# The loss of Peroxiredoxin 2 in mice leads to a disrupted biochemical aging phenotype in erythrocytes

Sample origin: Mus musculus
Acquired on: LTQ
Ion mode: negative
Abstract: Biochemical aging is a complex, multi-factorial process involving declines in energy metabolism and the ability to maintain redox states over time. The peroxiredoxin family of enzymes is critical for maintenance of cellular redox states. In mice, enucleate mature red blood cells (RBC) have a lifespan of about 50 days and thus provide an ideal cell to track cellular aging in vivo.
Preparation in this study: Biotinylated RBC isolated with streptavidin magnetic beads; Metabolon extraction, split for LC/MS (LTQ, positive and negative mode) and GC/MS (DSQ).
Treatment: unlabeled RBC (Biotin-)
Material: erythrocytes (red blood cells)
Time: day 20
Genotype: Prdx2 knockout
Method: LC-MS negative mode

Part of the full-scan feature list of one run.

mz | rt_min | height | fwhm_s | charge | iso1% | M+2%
264.9 | 0.56 | 7.6e5 | 3 | 1 | 3 | 2
132.1 | 0.56 | 1.8e5 | 3 | - | - | -
530.8 | 0.56 | 8.1e4 | 3 | 1 | 9 | 5
169.1 | 0.56 | 1.5e4 | 4 | - | - | -
339.0 | 0.56 | 3.3e4 | 3 | 1 | 10 | -
191.1 | 0.57 | 4.8e4 | 3 | 1 | 8 | -
275.1 | 0.57 | 2.6e4 | 3 | - | - | -
450.8 | 0.57 | 2.4e4 | 3 | - | - | -
185.0 | 0.58 | 1.1e5 | 3 | 1 | 6 | -
167.0 | 0.58 | 1.6e4 | 3 | - | - | -
362.8 | 0.59 | 4.8e4 | 2 | 1 | 7 | -
354.1 | 0.59 | 1.8e4 | 3 | - | - | -
283.2 | 0.59 | 1.6e4 | 3 | - | - | -
259.1 | 0.60 | 2.1e5 | 3 | 1 | 8 | 4
289.1 | 0.60 | 8.2e4 | 3 | 1 | 10 | -
616.7 | 0.60 | 1.4e4 | 3 | - | - | -
454.7 | 0.61 | 1.0e5 | 2 | - | - | -
356.9 | 0.61 | 9.7e4 | 3 | 1 | 10 | 5
143.0 | 0.61 | 9.1e4 | 3 | - | - | -
229.0 | 0.61 | 6.8e4 | 3 | - | - | -
117.1 | 0.61 | 4.6e4 | 3 | 1 | 8 | -
386.9 | 0.61 | 3.8e4 | 3 | - | - | -
424.6 | 0.61 | 3.4e4 | 3 | - | - | -
326.9 | 0.61 | 3.3e4 | 4 | - | - | -
171.1 | 0.61 | 2.7e4 | 3 | - | - | -
195.0 | 0.61 | 3.4e5 | 3 | - | - | -
292.8 | 0.61 | 1.4e5 | 3 | 1 | 2 | -
390.7 | 0.61 | 1.1e5 | 3 | - | - | -
488.5 | 0.61 | 6.3e4 | 2 | - | - | -
552.6 | 0.61 | 5.1e4 | 2 | 1 | 13 | 7
115.0 | 0.61 | 3.3e4 | 3 | - | - | -
484.7 | 0.61 | 3.2e4 | 3 | 1 | 17 | -
586.5 | 0.61 | 2.8e4 | 2 | - | - | -
390.2 | 0.61 | 2.1e4 | 3 | - | - | -
130.1 | 0.61 | 1.9e4 | 3 | - | - | -
582.6 | 0.61 | 1.8e4 | 2 | - | - | -
650.6 | 0.61 | 1.4e4 | 3 | - | - | -
603.7 | 0.62 | 1.5e4 | 3 | 1 | 19 | -
506.0 | 0.63 | 2.7e4 | 2 | - | - | -
146.1 | 0.64 | 5.4e4 | 3 | - | - | -
230.0 | 0.64 | 2.5e4 | 3 | - | - | -
244.1 | 0.64 | 2.2e4 | 2 | - | - | -
207.0 | 0.64 | 2.2e4 | 2 | - | - | -
231.0 | 0.64 | 1.5e4 | 3 | - | - | -
133.0 | 0.64 | 2.4e5 | 2 | - | - | -
611.1 | 0.64 | 1.1e5 | 3 | 1 | 23 | 18
132.1 | 0.64 | 5.7e4 | 3 | - | - | -
708.7 | 0.64 | 3.3e4 | 2 | 1 | 27 | 17
294.9 | 0.64 | 2.5e4 | 2 | 1 | 18 | 28
460.4 | 0.65 | 3.3e4 | 4 | 1 | 49 | -
182.0 | 0.65 | 3.1e4 | 3 | - | - | -
168.0 | 0.65 | 2.4e4 | 2 | - | - | -
184.0 | 0.65 | 1.5e4 | 3 | - | - | -
195.9 | 0.66 | 7.9e4 | 2 | 1 | 19 | -
193.8 | 0.66 | 7.7e4 | 2 | - | - | -
462.4 | 0.66 | 5.8e4 | 1 | - | - | -
197.8 | 0.66 | 4.7e4 | 2 | - | - | -
565.1 | 0.66 | 3.4e4 | 3 | - | - | -
303.0 | 0.66 | 3.2e4 | 2 | - | - | -
141.1 | 0.66 | 2.7e4 | 2 | - | - | -
513.4 | 0.66 | 2.6e4 | 3 | 1 | 39 | -
464.3 | 0.66 | 2.6e4 | 2 | - | - | -
329.0 | 0.66 | 2.0e4 | 2 | - | - | -
291.1 | 0.66 | 1.6e4 | 3 | - | - | -
514.5 | 0.66 | 1.6e4 | 3 | - | - | -
301.6 | 0.66 | 1.4e4 | 4 | - | - | -
99.2 | 0.66 | 2.4e5 | 3 | 1 | 5 | -
201.0 | 0.66 | 2.1e4 | 2 | - | - | -
159.1 | 0.66 | 2.0e4 | 5 | - | - | -
140.2 | 0.66 | 1.7e4 | 2 | - | - | -
203.0 | 0.67 | 4.0e4 | 2 | - | - | -
109.1 | 0.67 | 3.2e4 | 2 | - | - | -
412.5 | 0.67 | 3.1e4 | 2 | - | - | -
215.0 | 0.67 | 2.6e4 | 3 | - | - | -
396.7 | 0.67 | 2.4e4 | 1 | - | - | -
111.0 | 0.67 | 2.4e4 | 1 | - | - | -
394.5 | 0.67 | 2.3e4 | 1 | - | - | -
155.0 | 0.67 | 2.0e4 | 1 | - | - | -
410.6 | 0.67 | 1.7e4 | 3 | - | - | -
217.0 | 0.67 | 1.6e4 | 1 | - | - | -
305.2 | 0.68 | 1.8e5 | 2 | 1 | 12 | -
135.0 | 0.68 | 1.1e5 | 3 | 1 | 6 | -
119.1 | 0.68 | 1.0e5 | 2 | - | - | -
633.2 | 0.68 | 5.4e4 | 2 | - | - | -
218.9 | 0.68 | 4.8e4 | 2 | - | - | -
121.0 | 0.68 | 4.6e4 | 2 | - | - | -
350.7 | 0.68 | 3.7e4 | 3 | - | - | -
137.1 | 0.68 | 3.7e4 | 2 | - | - | -
250.7 | 0.68 | 3.1e4 | 3 | - | - | -
534.2 | 0.68 | 2.9e4 | 2 | 1 | 49 | -
550.0 | 0.68 | 2.9e4 | 5 | - | - | -
524.2 | 0.68 | 2.7e4 | 3 | - | - | -
302.6 | 0.68 | 2.7e4 | 3 | - | - | -
252.6 | 0.68 | 2.6e4 | 2 | - | - | -
220.9 | 0.68 | 2.5e4 | 2 | - | - | -
234.9 | 0.68 | 2.4e4 | 3 | - | - | -
312.7 | 0.68 | 2.3e4 | 3 | - | - | -
499.5 | 0.68 | 2.2e4 | 3 | - | - | -
671.3 | 0.68 | 2.2e4 | 2 | - | - | -
340.7 | 0.68 | 2.2e4 | 2 | - | - | -
459.7 | 0.68 | 2.2e4 | 2 | - | - | -
478.5 | 0.68 | 2.2e4 | 2 | - | - | -
651.7 | 0.68 | 2.2e4 | 4 | - | - | -
608.3 | 0.68 | 1.9e4 | 3 | - | - | -
655.4 | 0.68 | 1.9e4 | 5 | - | - | -
320.7 | 0.68 | 1.9e4 | 3 | - | - | -
684.7 | 0.68 | 1.9e4 | 4 | - | - | -
502.3 | 0.68 | 1.8e4 | 3 | - | - | -
595.6 | 0.68 | 1.8e4 | 2 | - | - | -
561.9 | 0.68 | 1.8e4 | 3 | - | - | -
422.7 | 0.68 | 1.8e4 | 4 | - | - | -
642.6 | 0.68 | 1.7e4 | 2 | - | - | -
408.7 | 0.68 | 1.7e4 | 3 | - | - | -
623.6 | 0.68 | 1.7e4 | 5 | - | - | -
543.8 | 0.68 | 1.7e4 | 4 | - | - | -
205.0 | 0.68 | 1.5e4 | 2 | - | - | -
602.3 | 0.68 | 1.5e4 | 4 | - | - | -
799.7 | 0.68 | 1.4e4 | 5 | - | - | -
709.1 | 0.68 | 1.4e4 | 4 | - | - | -
501.6 | 0.68 | 1.4e4 | 3 | - | - | -
541.5 | 0.68 | 1.4e4 | 3 | - | - | -
336.7 | 0.68 | 1.4e4 | 2 | - | - | -
430.7 | 0.68 | 1.4e4 | 5 | - | - | -
666.9 | 0.68 | 1.4e4 | 3 | - | - | -
436.4 | 0.68 | 1.4e4 | 2 | - | - | -
145.0 | 0.68 | 3.9e5 | 4 | - | - | -
244.8 | 0.68 | 2.4e5 | 3 | - | - | -
228.8 | 0.68 | 1.2e5 | 3 | - | - | -
366.5 | 0.68 | 9.5e4 | 2 | 1 | 12 | -
125.1 | 0.68 | 6.6e4 | 2 | - | - | -
450.5 | 0.68 | 6.1e4 | 2 | 1 | 25 | -
382.5 | 0.68 | 6.0e4 | 3 | 1 | 26 | -
360.7 | 0.68 | 5.7e4 | 2 | 1 | 19 | -
266.8 | 0.68 | 5.7e4 | 2 | - | - | -
388.7 | 0.68 | 4.1e4 | 2 | - | - | -
649.1 | 0.68 | 3.7e4 | 2 | 1 | 66 | -
129.1 | 0.68 | 3.5e4 | 4 | - | - | -
282.8 | 0.68 | 3.4e4 | 2 | - | - | -
482.6 | 0.68 | 3.4e4 | 2 | 1 | 44 | -
472.5 | 0.68 | 3.0e4 | 2 | 1 | 28 | -
566.2 | 0.68 | 3.0e4 | 2 | 1 | 58 | -
404.8 | 0.68 | 3.0e4 | 3 | - | - | -
434.1 | 0.68 | 2.8e4 | 3 | - | - | -
428.6 | 0.68 | 2.7e4 | 3 | - | - | -
372.6 | 0.68 | 2.7e4 | 1 | - | - | -
582.4 | 0.68 | 2.5e4 | 1 | - | - | -
246.9 | 0.68 | 2.5e4 | 5 | - | - | -
505.7 | 0.68 | 2.5e4 | 2 | - | - | -
127.1 | 0.68 | 2.4e4 | 3 | - | - | -
672.4 | 0.68 | 2.3e4 | 4 | - | - | -
632.2 | 0.68 | 2.2e4 | 3 | - | - | -
635.4 | 0.68 | 2.2e4 | 3 | 1 | 62 | -
519.2 | 0.68 | 2.2e4 | 4 | - | - | -
362.7 | 0.68 | 2.1e4 | 2 | - | - | -
516.6 | 0.68 | 2.1e4 | 3 | - | - | -
484.7 | 0.68 | 2.1e4 | 4 | - | - | -
503.9 | 0.68 | 2.1e4 | 3 | - | - | -
512.5 | 0.68 | 2.0e4 | 3 | - | - | -
400.4 | 0.68 | 2.0e4 | 2 | - | - | -
288.8 | 0.68 | 1.9e4 | 2 | - | - | -
682.6 | 0.68 | 1.9e4 | 4 | - | - | -
520.5 | 0.68 | 1.9e4 | 2 | - | - | -
360.2 | 0.68 | 1.9e4 | 6 | - | - | -
532.7 | 0.68 | 1.9e4 | 4 | - | - | -
523.6 | 0.68 | 1.9e4 | 3 | - | - | -
596.7 | 0.68 | 1.9e4 | 3 | - | - | -
554.7 | 0.68 | 1.9e4 | 4 | - | - | -
581.5 | 0.68 | 1.9e4 | 2 | - | - | -
508.6 | 0.68 | 1.8e4 | 5 | - | - | -
568.0 | 0.68 | 1.8e4 | 2 | - | - | -
622.6 | 0.68 | 1.8e4 | 3 | - | - | -
688.4 | 0.68 | 1.8e4 | 4 | - | - | -
550.4 | 0.68 | 1.8e4 | 3 | - | - | -
654.4 | 0.68 | 1.8e4 | 2 | - | - | -
474.6 | 0.68 | 1.8e4 | 3 | - | - | -
586.6 | 0.68 | 1.8e4 | 3 | - | - | -
526.3 | 0.68 | 1.8e4 | 5 | - | - | -
619.1 | 0.68 | 1.7e4 | 5 | - | - | -
446.6 | 0.68 | 1.7e4 | 3 | - | - | -
646.6 | 0.68 | 1.7e4 | 3 | - | - | -
536.9 | 0.68 | 1.7e4 | 5 | - | - | -
444.7 | 0.68 | 1.7e4 | 3 | - | - | -
420.8 | 0.68 | 1.7e4 | 2 | - | - | -
683.6 | 0.68 | 1.6e4 | 3 | - | - | -
464.7 | 0.68 | 1.6e4 | 2 | - | - | -
419.9 | 0.68 | 1.6e4 | 2 | - | - | -
714.8 | 0.68 | 1.6e4 | 3 | - | - | -
533.7 | 0.68 | 1.6e4 | 4 | - | - | -
494.6 | 0.68 | 1.6e4 | 1 | - | - | -
272.9 | 0.68 | 1.5e4 | 2 | - | - | -
479.6 | 0.68 | 1.5e4 | 3 | - | - | -
495.7 | 0.68 | 1.5e4 | 3 | - | - | -
515.7 | 0.68 | 1.4e4 | 4 | - | - | -
531.6 | 0.68 | 1.4e4 | 5 | - | - | -
406.5 | 0.68 | 1.4e4 | 4 | - | - | -
692.2 | 0.68 | 1.4e4 | 3 | - | - | -
639.4 | 0.68 | 1.4e4 | 4 | - | - | -
161.0 | 0.69 | 4.3e5 | 5 | 1 | 4 | 9
260.8 | 0.69 | 1.5e5 | 4 | - | - | -
344.5 | 0.69 | 1.3e5 | 2 | 1 | 17 | 25
466.5 | 0.69 | 5.1e4 | 2 | - | - | -
468.7 | 0.69 | 3.5e4 | 4 | - | - | -
262.9 | 0.69 | 3.2e4 | 5 | - | - | -
485.7 | 0.69 | 2.9e4 | 4 | - | - | -
568.5 | 0.69 | 2.8e4 | 3 | - | - | -
509.7 | 0.69 | 2.7e4 | 3 | - | - | -
507.6 | 0.69 | 2.3e4 | 3 | - | - | -
444.2 | 0.69 | 2.3e4 | 2 | - | - | -
189.1 | 0.69 | 2.2e4 | 4 | - | - | -
481.8 | 0.69 | 2.1e4 | 2 | - | - | -
446.0 | 0.69 | 2.1e4 | 3 | - | - | -
628.4 | 0.69 | 2.1e4 | 3 | - | - | -
368.8 | 0.69 | 2.1e4 | 3 | - | - | -
434.8 | 0.69 | 2.0e4 | 2 | - | - | -
475.7 | 0.69 | 2.0e4 | 3 | - | - | -
670.5 | 0.69 | 1.9e4 | 5 | - | - | -
763.1 | 0.69 | 1.9e4 | 2 | - | - | -
493.6 | 0.69 | 1.9e4 | 4 | - | - | -
620.3 | 0.69 | 1.8e4 | 2 | - | - | -
559.8 | 0.69 | 1.8e4 | 3 | - | - | -
653.3 | 0.69 | 1.8e4 | 2 | - | - | -
630.0 | 0.69 | 1.8e4 | 3 | - | - | -
614.4 | 0.69 | 1.8e4 | 4 | - | - | -
572.0 | 0.69 | 1.8e4 | 3 | - | - | -
529.7 | 0.69 | 1.7e4 | 4 | - | - | -
693.3 | 0.69 | 1.7e4 | 2 | 1 | 71 | -
600.0 | 0.69 | 1.7e4 | 4 | - | - | -
770.3 | 0.69 | 1.6e4 | 1 | - | - | -
618.6 | 0.69 | 1.6e4 | 3 | - | - | -
681.7 | 0.69 | 1.6e4 | 4 | - | - | -
657.6 | 0.69 | 1.6e4 | 4 | - | - | -
798.8 | 0.69 | 1.5e4 | 4 | - | - | -
553.3 | 0.69 | 1.5e4 | 3 | - | - | -
748.7 | 0.69 | 1.5e4 | 2 | - | - | -
518.5 | 0.69 | 1.5e4 | 5 | - | - | -
564.4 | 0.69 | 1.5e4 | 3 | - | - | -
713.5 | 0.69 | 1.5e4 | 3 | - | - | -
504.7 | 0.69 | 1.5e4 | 3 | - | - | -
536.3 | 0.69 | 1.4e4 | 2 | - | - | -
131.2 | 0.69 | 1.4e4 | 6 | - | - | -
751.7 | 0.69 | 1.4e4 | 3 | 1 | 73 | -
577.3 | 0.69 | 1.4e4 | 3 | - | - | -
497.7 | 0.69 | 1.4e4 | 3 | - | - | -
150.9 | 0.70 | 2.0e5 | 6 | - | - | -
212.8 | 0.70 | 7.6e4 | 2 | - | - | -
426.1 | 0.70 | 5.5e4 | 2 | 1 | 22 | -
453.6 | 0.70 | 3.1e4 | 4 | 1 | 31 | -
124.1 | 0.70 | 2.9e4 | 5 | - | - | -
569.6 | 0.70 | 2.7e4 | 3 | - | - | -
591.6 | 0.70 | 2.5e4 | 3 | - | - | -
491.6 | 0.70 | 2.3e4 | 3 | - | - | -
448.8 | 0.70 | 2.3e4 | 6 | - | - | -
574.9 | 0.70 | 2.2e4 | 2 | - | - | -
398.5 | 0.70 | 2.2e4 | 4 | - | - | -
609.5 | 0.70 | 2.1e4 | 5 | - | - | -
327.6 | 0.70 | 1.8e4 | 2 | - | - | -
640.8 | 0.70 | 1.8e4 | 3 | - | - | -
698.9 | 0.70 | 1.8e4 | 4 | 1 | 72 | -
643.8 | 0.70 | 1.8e4 | 4 | - | - | -
553.7 | 0.70 | 1.7e4 | 4 | - | - | -
547.4 | 0.70 | 1.7e4 | 3 | - | - | -
455.8 | 0.70 | 1.7e4 | 4 | - | - | -
506.7 | 0.70 | 1.7e4 | 3 | - | - | -
733.1 | 0.70 | 1.6e4 | 2 | - | - | -
669.2 | 0.70 | 1.6e4 | 3 | - | - | -
555.7 | 0.70 | 1.5e4 | 3 | - | - | -
735.6 | 0.70 | 1.4e4 | 3 | - | - | -
537.6 | 0.70 | 1.4e4 | 4 | - | - | -
592.9 | 0.70 | 1.4e4 | 4 | - | - | -
369.8 | 0.71 | 6.4e4 | 3 | 1 | 30 | -
229.9 | 0.71 | 5.4e4 | 3 | - | - | -
469.7 | 0.71 | 5.2e4 | 3 | 1 | 34 | 27
407.7 | 0.71 | 3.3e4 | 3 | 1 | 31 | -
353.9 | 0.71 | 2.9e4 | 3 | - | - | -
456.7 | 0.71 | 2.5e4 | 4 | - | - | -
224.1 | 0.71 | 2.2e4 | 4 | - | - | -
836.1 | 0.71 | 2.1e4 | 5 | - | - | -
287.9 | 0.71 | 2.1e4 | 3 | - | - | -
384.7 | 0.71 | 2.1e4 | 4 | - | - | -
578.9 | 0.71 | 2.0e4 | 3 | - | - | -
673.0 | 0.71 | 2.0e4 | 3 | - | - | -
593.8 | 0.71 | 1.9e4 | 3 | - | - | -
678.3 | 0.71 | 1.8e4 | 5 | - | - | -
552.5 | 0.71 | 1.7e4 | 3 | - | - | -
539.7 | 0.71 | 1.7e4 | 4 | - | - | -
387.9 | 0.71 | 1.7e4 | 3 | - | - | -
716.5 | 0.71 | 1.6e4 | 4 | - | - | -
429.6 | 0.71 | 1.6e4 | 2 | - | - | -
777.4 | 0.71 | 1.6e4 | 3 | 1 | 64 | -
664.6 | 0.71 | 1.6e4 | 3 | - | - | -
183.2 | 0.71 | 1.5e4 | 5 | - | - | -
186.1 | 0.71 | 1.2e6 | 3 | 1 | 8 | 3
185.2 | 0.71 | 2.4e5 | 3 | - | - | -
232.0 | 0.71 | 1.6e5 | 3 | 1 | 10 | -
373.0 | 0.71 | 1.1e5 | 2 | - | - | -
411.0 | 0.71 | 9.0e4 | 3 | 1 | 20 | -
179.1 | 0.71 | 8.5e4 | 3 | 1 | 11 | -
269.1 | 0.71 | 4.1e4 | 3 | - | - | -
285.1 | 0.71 | 4.0e4 | 3 | - | - | -
372.0 | 0.71 | 3.7e4 | 2 | - | - | -
395.1 | 0.71 | 3.3e4 | 3 | 1 | 21 | -
510.8 | 0.71 | 3.3e4 | 3 | - | - | -
231.1 | 0.71 | 3.2e4 | 3 | - | - | -
594.9 | 0.71 | 2.9e4 | 3 | 1 | 55 | -
323.9 | 0.71 | 2.4e4 | 3 | - | - | -
252.0 | 0.71 | 2.3e4 | 3 | - | - | -
291.9 | 0.71 | 2.3e4 | 3 | - | - | -
245.9 | 0.71 | 2.0e4 | 4 | - | - | -
556.5 | 0.71 | 2.0e4 | 3 | - | - | -
391.8 | 0.71 | 1.8e4 | 4 | - | - | -
254.3 | 0.71 | 1.8e4 | 4 | - | - | -
365.9 | 0.71 | 1.8e4 | 2 | - | - | -
727.8 | 0.71 | 1.8e4 | 3 | - | - | -
432.9 | 0.71 | 1.7e4 | 6 | - | - | -
828.1 | 0.71 | 1.6e4 | 5 | 1 | 83 | -
737.2 | 0.71 | 1.6e4 | 4 | - | - | -
891.4 | 0.71 | 1.5e4 | 2 | - | - | -
662.1 | 0.71 | 1.5e4 | 4 | - | - | -
779.2 | 0.71 | 1.4e4 | 5 | 1 | 74 | -
512.9 | 0.71 | 1.4e4 | 3 | - | - | -
270.0 | 0.72 | 1.2e5 | 3 | 1 | 12 | 8
385.8 | 0.72 | 4.0e4 | 3 | 1 | 27 | -
276.1 | 0.72 | 3.3e4 | 3 | 1 | 22 | -
222.1 | 0.72 | 2.8e4 | 3 | 1 | 25 | -
494.8 | 0.72 | 2.5e4 | 3 | - | - | -
410.0 | 0.72 | 2.5e4 | 3 | - | - | -
105.1 | 0.72 | 1.6e4 | 10 | - | - | -
711.3 | 0.72 | 1.6e4 | 4 | - | - | -
225.1 | 0.72 | 1.5e4 | 4 | - | - | -
692.7 | 0.72 | 1.5e4 | 4 | 1 | 72 | -
656.1 | 0.72 | 1.4e4 | 4 | - | - | -
394.0 | 0.72 | 1.4e4 | 3 | - | - | -
823.6 | 0.72 | 1.4e4 | 3 | - | - | -
285.9 | 0.73 | 1.6e5 | 3 | 1 | 16 | -
268.0 | 0.73 | 3.8e4 | 4 | - | - | -
184.2 | 0.73 | 2.9e4 | 4 | - | - | -
284.5 | 0.73 | 2.4e4 | 3 | - | - | -
178.2 | 0.73 | 2.0e4 | 3 | - | - | -
403.9 | 0.73 | 1.7e4 | 4 | - | - | -
278.9 | 0.73 | 1.5e4 | 6 | - | - | -
260.2 | 0.73 | 1.4e4 | 4 | - | - | -
107.0 | 0.74 | 1.5e5 | 126 | - | - | -
150.4 | 0.74 | 5.7e4 | 5 | - | - | -
122.3 | 0.74 | 2.0e4 | 11 | - | - | -
128.2 | 0.74 | 1.9e4 | 2 | - | - | -
345.6 | 0.74 | 1.4e4 | 2 | - | - | -
167.1 | 0.74 | 1.6e4 | 6 | - | - | -
429.1 | 0.75 | 1.6e4 | 2 | - | - | -
173.1 | 0.76 | 4.3e4 | 4 | - | - | -
328.1 | 0.76 | 3.7e4 | 3 | - | - | -
154.1 | 0.76 | 3.0e4 | 3 | - | - | -
152.8 | 0.76 | 2.1e4 | 3 | - | - | -
306.1 | 0.77 | 7.8e5 | 2 | 1 | 12 | 6
344.0 | 0.77 | 6.0e4 | 3 | 1 | 21 | -
355.1 | 0.77 | 3.9e4 | 3 | 1 | 18 | -
130.1 | 0.77 | 3.0e4 | 2 | - | - | -
149.0 | 0.78 | 3.2e4 | 5 | - | - | -
612.7 | 0.78 | 2.6e4 | 2 | 1 | 22 | 18
114.2 | 0.78 | 1.5e4 | 3 | - | - | -
346.1 | 0.80 | 2.3e5 | 3 | 1 | 13 | 2
228.0 | 0.82 | 1.5e5 | 3 | 1 | 12 | 7
263.8 | 0.95 | 3.5e4 | 3 | 1 | 13 | 2
213.1 | 1.10 | 2.1e4 | 5 | - | - | -
196.9 | 1.10 | 1.5e4 | 3 | 1 | 18 | -
151.1 | 1.11 | 3.3e5 | 3 | 1 | 7 | 6
168.0 | 1.22 | 7.3e4 | 2 | 1 | 10 | -
455.0 | 1.22 | 5.9e4 | 1 | 1 | 22 | 13
229.8 | 1.22 | 1.7e4 | 2 | 1 | 18 | -
135.1 | 1.25 | 2.9e4 | 3 | - | - | -
661.8 | 1.32 | 3.3e5 | 1 | 1 | 24 | 5
243.0 | 1.38 | 3.8e4 | 2 | 1 | 10 | -
218.1 | 1.40 | 5.1e4 | 2 | 1 | 11 | 3
133.2 | 1.41 | 7.8e5 | 2 | 1 | 7 | -
194.8 | 1.41 | 3.7e4 | 2 | 1 | 11 | -
179.0 | 1.41 | 2.3e4 | 2 | 1 | 17 | -
138.1 | 1.54 | 5.2e4 | 2 | 1 | 14 | -
172.2 | 1.89 | 5.1e5 | 2 | 1 | 10 | 1
233.8 | 1.89 | 1.9e4 | 2 | 1 | 13 | -
345.0 | 1.89 | 1.4e4 | 2 | 1 | 17 | 4
208.1 | 2.15 | 1.8e6 | 2 | 1 | 11 | 2
625.8 | 2.15 | 4.5e4 | 2 | 1 | 31 | 10
253.2 | 2.15 | 1.6e4 | 3 | - | - | -
417.1 | 2.16 | 2.3e5 | 2 | 1 | 27 | 5
416.3 | 2.16 | 7.1e4 | 2 | - | - | -
254.0 | 2.16 | 7.1e4 | 2 | - | - | -
207.3 | 2.17 | 1.4e5 | 3 | - | - | -
359.1 | 2.23 | 2.9e4 | 2 | 1 | 23 | 4
274.8 | 2.88 | 2.0e4 | 2 | 1 | 7 | -
213.1 | 2.88 | 3.1e4 | 3 | - | - | -
259.0 | 2.89 | 3.1e4 | 3 | - | - | -
198.1 | 2.90 | 2.7e6 | 2 | 1 | 10 | 30
396.8 | 2.90 | 1.4e5 | 2 | 1 | 30 | -
122.9 | 2.90 | 1.2e5 | 234 | - | - | -
259.7 | 2.90 | 1.0e5 | 2 | 1 | 27 | 30
398.7 | 2.90 | 7.7e4 | 2 | 1 | 24 | 18
243.8 | 2.90 | 4.6e4 | 2 | 1 | 15 | -
245.9 | 2.91 | 1.7e4 | 2 | 1 | 20 | -
226.1 | 3.10 | 1.4e4 | 2 | - | - | -
242.0 | 3.13 | 4.3e5 | 2 | 1 | 13 | -
244.0 | 3.13 | 3.9e5 | 2 | 1 | 10 | 1
